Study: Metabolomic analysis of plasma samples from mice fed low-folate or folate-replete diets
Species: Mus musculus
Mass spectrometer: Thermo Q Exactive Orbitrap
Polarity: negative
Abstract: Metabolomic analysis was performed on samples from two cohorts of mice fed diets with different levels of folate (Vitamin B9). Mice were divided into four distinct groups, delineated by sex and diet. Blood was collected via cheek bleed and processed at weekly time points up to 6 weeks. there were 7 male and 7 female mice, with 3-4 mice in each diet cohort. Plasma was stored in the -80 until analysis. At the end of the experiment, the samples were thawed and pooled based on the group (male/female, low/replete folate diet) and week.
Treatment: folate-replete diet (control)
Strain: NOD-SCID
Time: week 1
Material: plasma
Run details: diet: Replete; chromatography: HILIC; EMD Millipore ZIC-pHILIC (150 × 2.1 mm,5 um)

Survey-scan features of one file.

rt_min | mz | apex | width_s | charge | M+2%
0.25 | 105.936 | 1.8e5 | 17 | - | -
0.45 | 123.902 | 2.1e5 | 33 | - | -
0.47 | 105.936 | 2.1e5 | 13 | - | -
0.49 | 116.929 | 3.3e5 | 90 | - | -
0.57 | 117.929 | 4.2e4 | 88 | - | -
0.62 | 105.936 | 2.2e5 | 11 | - | -
0.74 | 123.902 | 2.2e5 | 18 | - | -
0.78 | 105.936 | 2.2e5 | 7 | - | -
0.78 | 143.916 | 4.9e4 | 90 | - | -
0.90 | 467.142 | 3.9e4 | 86 | - | -
0.92 | 192.912 | 4.0e4 | 88 | - | -
0.98 | 79.957 | 4.8e4 | 49 | - | -
1.06 | 107.934 | 1.6e5 | 97 | - | -
1.12 | 105.936 | 2.4e5 | 23 | - | -
1.18 | 79.957 | 4.1e4 | 9 | - | -
1.22 | 106.041 | 9.0e4 | 50 | - | -
1.26 | 105.936 | 2.4e5 | 6 | - | -
1.37 | 194.869 | 2.2e5 | 89 | - | -
1.37 | 196.867 | 2.2e5 | 79 | - | -
1.37 | 214.833 | 1.6e5 | 89 | - | -
1.37 | 212.835 | 1.4e5 | 78 | - | -
1.37 | 207.831 | 4.1e4 | 47 | - | -
1.39 | 139.007 | 4.5e5 | 19 | - | -
1.45 | 216.831 | 6.3e4 | 80 | - | -
1.47 | 198.865 | 5.0e4 | 68 | - | -
1.49 | 366.015 | 4.2e5 | 8 | 2 | -
1.49 | 367.013 | 3.7e5 | 9 | 2 | -
1.49 | 109.041 | 7.1e4 | 90 | - | -
1.49 | 167.837 | 4.3e4 | 5 | - | -
1.51 | 298.082 | 3.0e5 | 11 | 2 | -
1.51 | 365.016 | 2.8e5 | 7 | 2 | -
1.51 | 368.012 | 2.0e5 | 8 | - | -
1.51 | 479.321 | 8.8e4 | 8 | - | -
1.51 | 667.078 | 7.6e4 | 8 | - | -
1.51 | 907.540 | 7.6e4 | 7 | - | -
1.51 | 290.077 | 7.4e4 | 6 | - | -
1.51 | 925.526 | 6.3e4 | 5 | - | -
1.51 | 280.113 | 5.1e4 | 6 | - | -
1.51 | 477.306 | 4.5e4 | 5 | - | -
1.53 | 461.250 | 2.2e5 | 7 | 2 | -
1.53 | 462.258 | 2.2e5 | 7 | 2 | -
1.53 | 669.076 | 2.1e5 | 7 | - | -
1.53 | 901.370 | 1.6e5 | 7 | 1 | -
1.53 | 671.073 | 1.6e5 | 7 | - | -
1.53 | 280.743 | 1.3e5 | 5 | - | -
1.53 | 136.863 | 9.8e4 | 7 | - | -
1.53 | 673.073 | 9.1e4 | 7 | - | -
1.53 | 474.258 | 7.9e4 | 8 | - | -
1.53 | 509.332 | 5.5e4 | 5 | - | -
1.53 | 463.290 | 5.1e4 | 6 | - | -
1.53 | 473.250 | 4.6e4 | 5 | - | -
1.54 | 534.303 | 4.8e5 | 7 | 1 | -
1.54 | 279.735 | 4.7e5 | 9 | - | -
1.54 | 277.720 | 3.2e5 | 12 | - | -
1.54 | 473.283 | 2.6e5 | 8 | 1 | -
1.54 | 533.458 | 2.3e5 | 8 | 1 | -
1.54 | 616.465 | 1.9e5 | 9 | - | -
1.54 | 365.343 | 1.8e5 | 8 | - | -
1.54 | 618.481 | 1.5e5 | 7 | - | -
1.54 | 769.509 | 1.4e5 | 9 | - | -
1.54 | 668.284 | 1.3e5 | 7 | - | -
1.54 | 604.463 | 1.2e5 | 7 | - | -
1.54 | 98.396 | 1.2e5 | 8 | - | -
1.54 | 578.489 | 1.1e5 | 5 | - | -
1.54 | 531.214 | 1.0e5 | 7 | - | -
1.54 | 203.869 | 8.3e4 | 57 | - | -
1.54 | 500.758 | 7.7e4 | 6 | - | -
1.54 | 162.983 | 7.6e4 | 5 | - | -
1.54 | 95.283 | 6.5e4 | 8 | - | -
1.54 | 98.508 | 6.0e4 | 7 | - | -
1.54 | 105.043 | 6.0e4 | 7 | - | -
1.54 | 606.385 | 6.0e4 | 5 | - | -
1.56 | 501.396 | 4.2e5 | 18 | - | -
1.56 | 434.310 | 3.6e5 | 8 | - | -
1.56 | 561.492 | 3.4e5 | 12 | 1 | -
1.56 | 456.275 | 3.3e5 | 10 | - | -
1.56 | 745.508 | 3.1e5 | 12 | - | -
1.56 | 833.523 | 2.9e5 | 10 | - | -
1.56 | 909.555 | 2.8e5 | 15 | - | -
1.56 | 529.217 | 2.5e5 | 9 | - | -
1.56 | 529.427 | 2.4e5 | 12 | - | -
1.56 | 503.411 | 2.3e5 | 12 | - | -
1.56 | 773.539 | 2.2e5 | 15 | - | -
1.56 | 881.525 | 1.9e5 | 16 | 1 | -
1.56 | 771.524 | 1.9e5 | 9 | - | -
1.56 | 298.276 | 1.7e5 | 7 | - | -
1.56 | 697.295 | 1.7e5 | 5 | - | -
1.56 | 627.503 | 1.6e5 | 8 | - | -
1.56 | 788.527 | 1.4e5 | 8 | - | -
1.56 | 739.514 | 1.4e5 | 6 | - | -
1.56 | 93.845 | 1.4e5 | 6 | - | -
1.56 | 284.297 | 1.2e5 | 6 | - | -
1.56 | 289.246 | 1.2e5 | 6 | - | -
1.56 | 535.474 | 1.1e5 | 7 | - | -
1.56 | 332.175 | 1.1e5 | 7 | - | -
1.56 | 406.278 | 1.1e5 | 6 | - | -
1.56 | 871.541 | 1.1e5 | 6 | - | -
1.56 | 912.574 | 1.0e5 | 7 | - | -
1.56 | 835.534 | 7.7e4 | 6 | - | -
1.56 | 93.620 | 7.3e4 | 6 | - | -
